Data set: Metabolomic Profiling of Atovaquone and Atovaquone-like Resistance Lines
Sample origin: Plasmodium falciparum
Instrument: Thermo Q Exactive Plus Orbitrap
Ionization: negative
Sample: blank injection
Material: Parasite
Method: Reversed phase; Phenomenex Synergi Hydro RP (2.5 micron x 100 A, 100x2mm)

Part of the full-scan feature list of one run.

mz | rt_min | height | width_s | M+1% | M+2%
129.019 | 12.93 | 2.4e6 | 7 | 5 | 1
145.051 | 12.93 | 9.4e5 | 8 | 7 | -
154.087 | 12.98 | 5.5e5 | 22 | - | -
171.066 | 13.02 | 4.2e5 | 21 | 8 | -
191.092 | 13.06 | 3.6e6 | 10 | 9 | 1
161.082 | 13.06 | 1.2e6 | 11 | 8 | -
228.197 | 13.10 | 3.1e6 | 15 | 14 | 1
143.071 | 13.21 | 1.3e6 | 12 | 7 | -
274.166 | 13.21 | 5.9e5 | 45 | 15 | -
141.056 | 13.21 | 5.4e5 | 12 | 8 | -
131.071 | 13.34 | 1.4e6 | 11 | 6 | -
230.176 | 13.35 | 1.6e6 | 19 | - | -
271.119 | 13.39 | 2.3e6 | 7 | 13 | -
247.074 | 13.39 | 3.9e5 | 5 | 13 | 36
368.154 | 13.42 | 5.8e5 | 30 | - | -
159.066 | 13.46 | 6.2e5 | 27 | 8 | -
299.234 | 13.46 | 4.0e5 | 32 | - | -
297.134 | 13.47 | 6.6e6 | 7 | 16 | 1
232.155 | 13.47 | 4.4e5 | 29 | - | -
357.156 | 13.48 | 3.9e6 | 7 | 19 | 2
343.140 | 13.48 | 4.6e5 | 7 | 17 | -
333.111 | 13.49 | 8.5e5 | 7 | 17 | 30
129.092 | 13.53 | 6.6e5 | 8 | 7 | -
201.077 | 13.57 | 1.2e6 | 7 | 11 | -
115.040 | 13.58 | 1.6e6 | 8 | 6 | -
136.077 | 13.58 | 4.0e5 | 16 | - | -
202.109 | 13.65 | 4.7e5 | 9 | - | -
173.082 | 13.70 | 5.4e6 | 12 | - | -
381.072 | 13.70 | 1.6e6 | 6 | 12 | 2
194.927 | 13.70 | 1.6e6 | 4 | - | -
216.909 | 13.70 | 6.5e5 | 6 | - | -
178.963 | 13.70 | 4.4e5 | 8 | - | -
157.087 | 13.71 | 6.2e5 | 12 | - | -
141.056 | 13.71 | 5.2e5 | 8 | 8 | -
154.966 | 13.73 | 8.9e5 | 5 | - | -
174.085 | 13.76 | 4.7e5 | 13 | - | -
171.066 | 13.77 | 7.0e5 | 8 | 8 | -
214.181 | 13.81 | 1.4e7 | 11 | 12 | 1
155.071 | 13.81 | 1.1e7 | 11 | 9 | 1
175.097 | 13.81 | 9.6e6 | 7 | 8 | 1
161.082 | 13.81 | 1.4e6 | 8 | 7 | -
111.082 | 13.81 | 1.3e6 | 12 | 9 | -
296.184 | 13.81 | 7.3e5 | 9 | 18 | -
185.082 | 13.81 | 4.8e5 | 21 | 11 | -
237.074 | 13.81 | 4.5e5 | 8 | 10 | -
191.092 | 13.81 | 3.8e5 | 15 | - | -
276.199 | 13.81 | 3.8e5 | 14 | 14 | 11
189.094 | 13.88 | 6.8e5 | 11 | - | -
145.087 | 13.90 | 3.9e7 | 9 | 8 | 1
291.181 | 13.90 | 5.2e5 | 6 | 14 | -
313.163 | 13.91 | 6.6e5 | 7 | 16 | -
355.260 | 13.92 | 5.5e5 | 11 | 21 | -
227.090 | 13.92 | 2.2e6 | 9 | 11 | -
143.035 | 13.95 | 7.0e6 | 6 | 6 | 1
415.354 | 13.95 | 4.4e5 | 11 | 25 | -
260.150 | 13.96 | 4.4e5 | 19 | 14 | -
158.082 | 14.05 | 5.8e5 | 13 | - | -
182.988 | 14.05 | 5.0e5 | 26 | - | -
272.114 | 14.10 | 5.3e5 | 9 | 12 | -
228.124 | 14.10 | 4.6e5 | 8 | 10 | -
268.119 | 14.14 | 5.5e5 | 7 | 15 | -
286.239 | 14.16 | 7.4e6 | 8 | 17 | 1
129.056 | 14.18 | 6.6e5 | 7 | 6 | -
111.082 | 14.20 | 1.1e6 | 8 | 8 | -
127.076 | 14.20 | 7.1e5 | 21 | - | -
172.098 | 14.21 | 8.3e5 | 14 | 9 | -
185.082 | 14.26 | 4.1e5 | 37 | - | -
226.145 | 14.30 | 5.0e5 | 18 | - | -
170.119 | 14.32 | 3.7e5 | 31 | 10 | -
232.155 | 14.33 | 4.3e5 | 24 | 13 | -
171.066 | 14.34 | 6.9e5 | 8 | 10 | -
136.077 | 14.36 | 4.1e5 | 12 | - | -
313.129 | 14.38 | 7.3e5 | 6 | 16 | -
443.229 | 14.39 | 1.2e6 | 5 | 24 | 3
401.182 | 14.39 | 6.8e5 | 6 | 18 | -
373.150 | 14.39 | 3.8e5 | 6 | 16 | -
297.134 | 14.40 | 3.5e7 | 6 | 17 | 1
343.140 | 14.40 | 4.9e6 | 6 | 18 | 1
385.187 | 14.40 | 2.8e6 | 6 | 22 | 2
163.061 | 14.40 | 1.1e6 | 6 | 7 | -
512.323 | 14.40 | 6.8e5 | 6 | 26 | -
419.171 | 14.40 | 5.6e5 | 5 | 22 | -
584.380 | 14.40 | 4.5e5 | 6 | - | -
595.276 | 14.40 | 3.9e5 | 5 | 34 | -
357.155 | 14.41 | 7.0e7 | 6 | 19 | 3
603.261 | 14.41 | 8.4e5 | 5 | 33 | 6
439.158 | 14.41 | 6.6e5 | 6 | 20 | -
129.056 | 14.41 | 6.6e5 | 7 | 6 | -
123.618 | 14.41 | 6.4e5 | 6 | - | -
427.197 | 14.41 | 4.9e5 | 5 | 18 | -
208.134 | 14.44 | 1.2e6 | 9 | - | -
265.127 | 14.46 | 4.7e5 | 11 | - | -
131.071 | 14.46 | 4.5e5 | 5 | 8 | -
404.265 | 14.48 | 5.2e5 | 7 | 27 | -
161.109 | 14.48 | 3.8e5 | 9 | - | -
317.092 | 14.49 | 5.4e5 | 9 | - | -
341.194 | 14.50 | 4.2e6 | 6 | 19 | 1
327.198 | 14.50 | 1.7e6 | 5 | 16 | -
326.202 | 14.50 | 4.1e5 | 5 | - | -
319.213 | 14.51 | 9.9e6 | 6 | 18 | 1
205.105 | 14.51 | 8.1e5 | 7 | 9 | 7
159.102 | 14.52 | 1.7e8 | 7 | 9 | -
157.087 | 14.52 | 6.8e6 | 10 | 6 | 7
241.106 | 14.52 | 5.1e6 | 9 | 11 | 1
203.110 | 14.52 | 1.1e6 | 10 | - | -
358.223 | 14.52 | 3.8e5 | 20 | - | -
165.019 | 14.53 | 2.1e6 | 6 | 10 | -
457.244 | 14.55 | 2.0e7 | 11 | 25 | 4
455.229 | 14.57 | 1.4e6 | 6 | 24 | -
603.261 | 14.57 | 7.6e5 | 7 | 31 | 7
439.158 | 14.57 | 6.3e5 | 8 | 19 | -
386.190 | 14.57 | 5.2e5 | 7 | 9 | -
655.297 | 14.57 | 4.3e5 | 5 | 32 | 11
512.322 | 14.57 | 4.0e5 | 7 | 33 | -
429.086 | 14.57 | 4.0e5 | 9 | 19 | -
357.155 | 14.58 | 8.0e7 | 7 | 19 | 2
297.134 | 14.58 | 3.7e7 | 7 | 16 | 1
155.071 | 14.58 | 3.9e6 | 10 | 8 | -
584.380 | 14.58 | 1.6e6 | 6 | 33 | 7
163.061 | 14.58 | 1.4e6 | 7 | 6 | -
453.213 | 14.58 | 1.2e6 | 5 | 23 | -
123.618 | 14.58 | 7.1e5 | 7 | - | -
327.179 | 14.58 | 5.4e5 | 9 | 21 | -
595.276 | 14.58 | 4.3e5 | 6 | 37 | 10
116.928 | 14.58 | 4.2e5 | 3 | - | -
443.229 | 14.59 | 6.9e6 | 6 | 22 | 3
305.197 | 14.59 | 1.2e6 | 10 | 19 | -
145.087 | 14.63 | 3.1e7 | 10 | 8 | 1
286.239 | 14.63 | 3.5e6 | 9 | 18 | -
227.090 | 14.63 | 1.3e6 | 9 | - | -
116.928 | 14.63 | 5.0e5 | 13 | - | -
442.208 | 14.64 | 8.3e5 | 6 | 22 | -
144.067 | 14.66 | 2.3e6 | 7 | 7 | -
187.097 | 14.67 | 1.1e6 | 16 | - | -
345.276 | 14.67 | 8.7e5 | 10 | 19 | -
143.108 | 14.67 | 4.2e5 | 11 | 9 | -
374.255 | 14.69 | 5.4e5 | 11 | - | -
173.082 | 14.71 | 2.8e6 | 8 | 9 | -
111.081 | 14.71 | 5.8e5 | 11 | - | -
388.270 | 14.72 | 1.2e6 | 10 | 21 | 3
264.137 | 14.74 | 3.9e5 | 8 | 13 | 34
288.182 | 14.75 | 4.8e6 | 10 | 16 | -
225.113 | 14.75 | 6.7e5 | 6 | 13 | -
274.166 | 14.75 | 6.4e5 | 10 | - | -
186.113 | 14.75 | 4.5e5 | 7 | - | -
175.097 | 14.80 | 6.0e6 | 9 | 9 | -
471.223 | 14.80 | 1.2e6 | 13 | 25 | -
443.229 | 14.82 | 4.5e6 | 9 | 25 | 3
473.239 | 14.82 | 1.4e6 | 6 | 23 | 4
603.261 | 14.82 | 9.5e5 | 7 | 35 | 8
584.380 | 14.82 | 9.4e5 | 9 | - | -
487.218 | 14.82 | 4.5e5 | 6 | 28 | -
187.097 | 14.82 | 4.2e5 | 3 | - | -
357.155 | 14.82 | 2.2e8 | 8 | 19 | 3
297.134 | 14.82 | 7.3e7 | 8 | 17 | 1
343.140 | 14.82 | 1.1e7 | 10 | 17 | -
457.244 | 14.82 | 1.1e7 | 9 | 23 | 4
385.187 | 14.82 | 5.1e6 | 9 | 21 | 3
123.618 | 14.82 | 2.0e6 | 8 | - | -
655.297 | 14.82 | 9.6e5 | 6 | 38 | 8
360.129 | 14.82 | 9.0e5 | 9 | 18 | -
123.009 | 14.82 | 3.8e5 | 8 | - | -
179.471 | 14.82 | 3.8e5 | 8 | - | -
453.213 | 14.83 | 1.3e6 | 6 | 22 | 4
595.276 | 14.83 | 1.1e6 | 7 | 34 | -
127.076 | 14.83 | 5.2e5 | 5 | 9 | -
171.066 | 14.84 | 3.6e6 | 6 | 9 | 1
538.265 | 14.84 | 3.9e5 | 6 | 23 | -
196.025 | 14.85 | 5.6e5 | 6 | 9 | -
395.111 | 14.85 | 3.7e5 | 25 | - | -
457.208 | 14.86 | 1.3e6 | 6 | 23 | -
140.072 | 14.86 | 4.3e5 | 3 | 10 | -
485.239 | 14.88 | 5.3e5 | 7 | - | -
137.024 | 14.89 | 3.8e5 | 5 | 9 | -
140.072 | 14.89 | 3.8e5 | 6 | 12 | -
187.097 | 14.90 | 1.2e6 | 9 | 11 | 3
146.090 | 14.93 | 4.3e5 | 12 | - | -
170.082 | 14.95 | 8.1e6 | 7 | 9 | 1
156.103 | 14.96 | 1.6e6 | 47 | - | -
162.982 | 14.96 | 1.0e6 | 5 | 4 | -
118.992 | 14.96 | 4.9e5 | 6 | - | -
159.066 | 14.97 | 7.9e5 | 12 | 9 | -
468.224 | 14.98 | 3.3e6 | 9 | 22 | 4
115.921 | 14.98 | 2.2e6 | 24 | - | -
185.082 | 14.98 | 8.7e5 | 6 | 10 | -
116.928 | 14.99 | 8.9e5 | 17 | - | -
455.229 | 15.00 | 7.6e5 | 9 | - | -
483.223 | 15.01 | 4.8e5 | 7 | 26 | -
401.182 | 15.03 | 1.8e6 | 13 | 20 | 2
512.322 | 15.03 | 1.1e6 | 12 | 30 | -
387.166 | 15.03 | 6.5e5 | 13 | 22 | -
323.131 | 15.03 | 4.2e5 | 12 | - | -
399.166 | 15.03 | 3.8e5 | 13 | 26 | -
595.276 | 15.04 | 8.3e6 | 9 | - | -
439.158 | 15.04 | 1.7e6 | 14 | - | -
597.282 | 15.04 | 5.6e5 | 9 | - | -
655.297 | 15.06 | 9.1e5 | 9 | - | -
542.297 | 15.06 | 2.0e6 | 7 | 32 | 6
297.134 | 15.07 | 1.4e8 | 11 | 17 | 1
596.279 | 15.07 | 2.8e6 | 9 | - | -
130.944 | 15.07 | 2.6e6 | 28 | - | -
163.061 | 15.07 | 2.3e6 | 10 | - | -
471.223 | 15.07 | 8.0e5 | 10 | - | -
179.471 | 15.07 | 6.7e5 | 11 | - | -
333.111 | 15.08 | 9.6e6 | 13 | 16 | 33
603.261 | 15.08 | 2.7e6 | 9 | 32 | 7
360.130 | 15.08 | 9.5e5 | 13 | - | -
171.066 | 15.08 | 8.1e5 | 12 | 9 | -
129.092 | 15.08 | 5.3e5 | 8 | 7 | -
469.208 | 15.09 | 8.0e5 | 6 | 28 | -
602.265 | 15.09 | 6.4e5 | 10 | - | -
484.255 | 15.09 | 3.8e5 | 7 | 27 | -
153.103 | 15.09 | 3.8e5 | 13 | 9 | -
154.124 | 15.13 | 9.6e5 | 9 | 10 | -
397.167 | 15.13 | 5.6e5 | 7 | 19 | -
303.192 | 15.13 | 5.2e5 | 9 | 16 | -
270.207 | 15.16 | 4.4e5 | 12 | 16 | -
286.166 | 15.16 | 3.9e5 | 14 | 15 | -
227.129 | 15.17 | 3.8e5 | 8 | 13 | -
195.150 | 15.21 | 7.6e5 | 8 | 13 | -
226.145 | 15.21 | 6.1e5 | 19 | 12 | -
157.087 | 15.22 | 1.8e6 | 11 | 8 | 2
184.098 | 15.22 | 9.0e5 | 8 | 10 | -
214.181 | 15.25 | 3.0e6 | 24 | 13 | -
244.155 | 15.25 | 2.3e6 | 8 | - | -
155.071 | 15.25 | 1.5e6 | 24 | - | -
246.171 | 15.25 | 1.2e6 | 9 | 14 | -
242.140 | 15.25 | 1.0e6 | 8 | 13 | -
218.140 | 15.25 | 1.0e6 | 29 | - | -
121.029 | 15.25 | 6.3e5 | 27 | - | -
141.092 | 15.25 | 5.7e5 | 21 | - | -
174.113 | 15.26 | 1.6e6 | 11 | 9 | -
316.213 | 15.27 | 4.3e5 | 11 | 15 | -
288.182 | 15.28 | 3.4e6 | 14 | 16 | 1
199.098 | 15.29 | 5.8e5 | 8 | 10 | -
274.166 | 15.30 | 1.9e6 | 21 | - | -
200.129 | 15.30 | 6.2e5 | 10 | 10 | -
388.271 | 15.30 | 4.1e5 | 14 | 19 | -
186.113 | 15.31 | 9.6e5 | 9 | 10 | -
169.087 | 15.31 | 5.0e5 | 16 | 11 | -
228.160 | 15.32 | 1.2e6 | 19 | 13 | -
264.137 | 15.32 | 5.8e5 | 19 | 13 | 32
313.129 | 15.35 | 8.8e5 | 8 | 16 | -
300.254 | 15.35 | 5.4e5 | 16 | 18 | -
275.069 | 15.36 | 1.4e6 | 6 | 12 | -
373.150 | 15.36 | 1.2e6 | 8 | 19 | -
198.114 | 15.36 | 8.8e5 | 8 | 10 | -
187.098 | 15.42 | 1.8e6 | 8 | 9 | -
286.239 | 15.47 | 1.1e7 | 7 | 17 | 1
272.114 | 15.51 | 1.0e6 | 5 | 13 | -
355.261 | 15.52 | 7.1e5 | 9 | 19 | -
256.228 | 15.57 | 7.2e5 | 9 | 15 | -
333.111 | 15.58 | 2.9e6 | 8 | 16 | 34
584.380 | 15.58 | 9.1e5 | 7 | 36 | 8
439.159 | 15.58 | 5.3e5 | 8 | 23 | 4
297.134 | 15.59 | 3.0e7 | 7 | 17 | 1
357.156 | 15.59 | 2.8e7 | 7 | 19 | 2
343.140 | 15.59 | 2.7e6 | 8 | 18 | -
457.244 | 15.59 | 1.7e6 | 8 | 26 | 4
385.187 | 15.59 | 1.0e6 | 8 | 21 | 2
401.182 | 15.59 | 7.3e5 | 7 | 22 | 3
443.229 | 15.59 | 6.0e5 | 7 | 24 | 4
512.323 | 15.59 | 3.8e5 | 8 | 30 | 6
595.276 | 15.60 | 9.4e5 | 6 | 36 | 7
603.261 | 15.60 | 8.0e5 | 6 | 34 | 7
484.255 | 15.60 | 6.7e5 | 9 | 25 | 4
455.229 | 15.64 | 6.4e5 | 8 | 24 | -
399.323 | 15.72 | 6.1e5 | 12 | 25 | 2
499.412 | 15.78 | 4.3e5 | 12 | 31 | 5
388.271 | 15.80 | 8.4e5 | 10 | 23 | 2
319.213 | 15.84 | 4.3e6 | 7 | 18 | 2
341.195 | 15.84 | 1.4e6 | 7 | 18 | 1
327.198 | 15.84 | 5.7e5 | 7 | 18 | -
517.422 | 15.93 | 9.1e5 | 13 | 31 | 5
357.312 | 16.00 | 1.5e6 | 14 | 23 | 2
286.239 | 16.04 | 2.2e6 | 10 | 18 | 1
268.228 | 16.14 | 4.4e5 | 9 | 17 | -
355.140 | 16.20 | 5.6e5 | 13 | 18 | 2
294.133 | 16.33 | 6.6e5 | 9 | 14 | -
318.154 | 16.34 | 6.5e5 | 8 | 12 | 2
310.239 | 16.38 | 7.6e5 | 10 | - | -
326.197 | 16.41 | 4.8e5 | 10 | 18 | -
355.140 | 16.54 | 6.1e5 | 9 | 19 | 2
286.239 | 16.59 | 2.9e6 | 10 | 16 | 1
406.279 | 16.59 | 1.1e6 | 21 | 18 | 2
405.283 | 16.59 | 5.1e5 | 21 | - | -
300.254 | 16.64 | 2.4e7 | 11 | 19 | 1
459.381 | 16.64 | 8.1e5 | 8 | 26 | 4
601.516 | 16.64 | 3.9e5 | 8 | 39 | 8
317.244 | 16.65 | 2.0e6 | 9 | 18 | 1
359.292 | 16.65 | 7.1e5 | 12 | 21 | 2
382.258 | 16.65 | 3.9e5 | 11 | 20 | -
258.135 | 16.68 | 3.8e5 | 8 | 15 | -
529.422 | 16.71 | 1.1e6 | 8 | 31 | 5
288.182 | 16.72 | 8.4e6 | 9 | 16 | 1
274.166 | 16.72 | 7.4e5 | 10 | 14 | -
264.137 | 16.72 | 6.2e5 | 10 | 12 | 32
429.370 | 16.72 | 6.1e5 | 15 | 27 | -
316.213 | 16.72 | 4.7e5 | 10 | 16 | -
499.412 | 16.75 | 5.3e5 | 10 | 31 | 5
270.244 | 16.78 | 4.8e6 | 15 | 18 | 1
264.197 | 16.78 | 5.9e5 | 9 | 17 | -
332.261 | 16.79 | 3.9e5 | 14 | - | -
284.223 | 16.82 | 1.6e6 | 10 | 17 | 1
272.187 | 16.90 | 1.1e6 | 9 | 15 | 1
401.338 | 16.93 | 7.9e5 | 12 | 25 | 3
441.297 | 16.96 | 5.3e5 | 8 | 24 | 4
294.132 | 16.98 | 7.8e5 | 9 | 14 | -
425.266 | 16.98 | 6.8e5 | 6 | 23 | 3
318.154 | 16.98 | 5.6e5 | 9 | 12 | -
552.438 | 16.99 | 7.4e5 | 7 | 34 | 5
399.323 | 17.02 | 1.6e6 | 13 | 24 | -
375.278 | 17.02 | 5.7e5 | 14 | 23 | -
422.303 | 17.06 | 8.9e5 | 6 | 25 | 3
359.255 | 17.06 | 4.6e5 | 18 | 20 | -
254.140 | 17.14 | 2.8e6 | 7 | 15 | 1
353.281 | 17.14 | 1.4e6 | 9 | 22 | 2
296.186 | 17.14 | 4.3e5 | 8 | 20 | -
275.026 | 17.15 | 2.2e7 | 7 | 11 | 36
551.060 | 17.15 | 8.7e5 | 5 | 20 | 68
357.029 | 17.15 | 5.8e5 | 7 | 13 | 33
530.173 | 17.15 | 3.8e5 | 5 | 24 | 35
274.203 | 17.23 | 1.6e6 | 12 | 14 | 1
270.244 | 17.25 | 3.2e6 | 8 | 17 | 1
401.339 | 17.29 | 9.1e5 | 11 | 23 | -
253.156 | 17.33 | 1.4e6 | 7 | 15 | -
300.254 | 17.38 | 6.9e6 | 8 | 18 | 1
469.292 | 17.39 | 1.6e6 | 6 | 25 | 4
441.334 | 17.39 | 6.7e5 | 8 | 24 | -
417.156 | 17.39 | 4.5e5 | 6 | 24 | -
436.319 | 17.40 | 8.2e5 | 9 | 26 | 4
385.271 | 17.40 | 7.2e5 | 10 | 23 | -
566.454 | 17.40 | 3.8e5 | 9 | 32 | -
527.406 | 17.41 | 6.9e5 | 7 | 28 | 5
455.312 | 17.42 | 1.1e6 | 9 | 27 | 4
453.297 | 17.44 | 3.8e7 | 6 | 27 | 4
475.279 | 17.44 | 1.0e7 | 6 | 27 | 4
724.414 | 17.44 | 8.1e5 | 6 | 38 | 9
718.396 | 17.44 | 6.3e5 | 5 | 41 | 8
386.255 | 17.44 | 4.9e5 | 12 | - | -
439.318 | 17.44 | 4.7e5 | 7 | 25 | -
322.133 | 17.44 | 3.9e5 | 10 | 13 | -
423.287 | 17.45 | 6.7e5 | 7 | 25 | 4
288.162 | 17.45 | 6.6e5 | 8 | - | -
308.148 | 17.48 | 2.7e6 | 12 | 15 | -
507.344 | 17.48 | 8.3e5 | 6 | 30 | 5
332.170 | 17.50 | 1.9e6 | 15 | 12 | 3
331.173 | 17.50 | 8.8e5 | 15 | 9 | 25
340.213 | 17.51 | 8.6e5 | 9 | 20 | -
499.303 | 17.52 | 6.2e5 | 6 | 28 | 4
468.344 | 17.53 | 4.4e5 | 7 | 26 | -
270.135 | 17.57 | 5.8e5 | 6 | 14 | -
282.208 | 17.61 | 2.3e6 | 7 | 17 | 1
509.360 | 17.61 | 1.0e6 | 7 | 29 | 5
342.229 | 17.61 | 1.0e6 | 7 | 21 | -
318.184 | 17.62 | 4.0e5 | 7 | 16 | 31
298.203 | 17.66 | 1.5e6 | 7 | 17 | -
353.281 | 17.66 | 9.3e5 | 19 | 21 | 2
406.279 | 17.70 | 8.7e5 | 8 | 16 | -
405.283 | 17.70 | 4.2e5 | 8 | 14 | 34
300.254 | 17.71 | 1.5e7 | 8 | 19 | 1
343.260 | 17.71 | 1.0e6 | 12 | - | -
266.176 | 17.73 | 8.4e5 | 7 | 16 | -
289.213 | 17.73 | 7.2e5 | 8 | 18 | -
569.526 | 17.75 | 1.1e6 | 5 | 36 | 7
443.386 | 17.75 | 5.7e5 | 8 | 26 | -
389.288 | 17.75 | 4.9e5 | 9 | 15 | 36
511.411 | 17.75 | 4.6e5 | 7 | 31 | -
284.259 | 17.76 | 3.8e7 | 8 | 19 | 1
346.277 | 17.76 | 4.1e6 | 8 | 18 | 7
390.284 | 17.76 | 1.1e6 | 8 | 17 | -
591.508 | 17.76 | 3.8e5 | 5 | 37 | 7
366.262 | 17.77 | 1.4e6 | 10 | 19 | -
345.281 | 17.77 | 9.7e5 | 8 | - | -
466.292 | 17.77 | 4.2e5 | 6 | 23 | -
380.247 | 17.77 | 3.9e5 | 8 | 15 | -
527.443 | 17.78 | 3.9e5 | 6 | 27 | -
485.323 | 17.79 | 4.5e5 | 5 | 27 | -
513.427 | 17.83 | 1.5e6 | 6 | 31 | 5
471.344 | 17.83 | 4.2e5 | 5 | 27 | -
428.313 | 17.84 | 9.0e5 | 7 | 25 | 3
316.213 | 17.84 | 5.1e5 | 6 | 19 | -
274.166 | 17.84 | 4.6e5 | 6 | 13 | -
288.181 | 17.85 | 6.8e6 | 6 | 16 | 1
340.213 | 17.85 | 2.4e6 | 6 | 20 | -
272.187 | 17.85 | 5.8e5 | 9 | 18 | -
455.312 | 17.89 | 2.1e6 | 8 | 28 | 4
469.328 | 17.89 | 1.9e6 | 5 | 26 | 3
450.298 | 17.89 | 8.4e5 | 8 | 24 | 4
507.344 | 17.89 | 8.0e5 | 6 | 28 | 5
386.255 | 17.92 | 3.8e5 | 15 | 25 | -
453.297 | 17.93 | 5.4e7 | 6 | 27 | 4
475.279 | 17.93 | 1.1e7 | 7 | 27 | 4
308.148 | 17.93 | 2.0e6 | 14 | - | -
724.413 | 17.93 | 1.6e6 | 7 | 36 | 7
525.354 | 17.93 | 4.1e5 | 14 | 27 | -
457.328 | 17.93 | 4.1e5 | 8 | 25 | -
258.171 | 17.94 | 1.5e6 | 7 | 14 | -
467.312 | 17.94 | 5.9e5 | 8 | 24 | -
456.307 | 17.95 | 4.2e5 | 6 | 19 | -
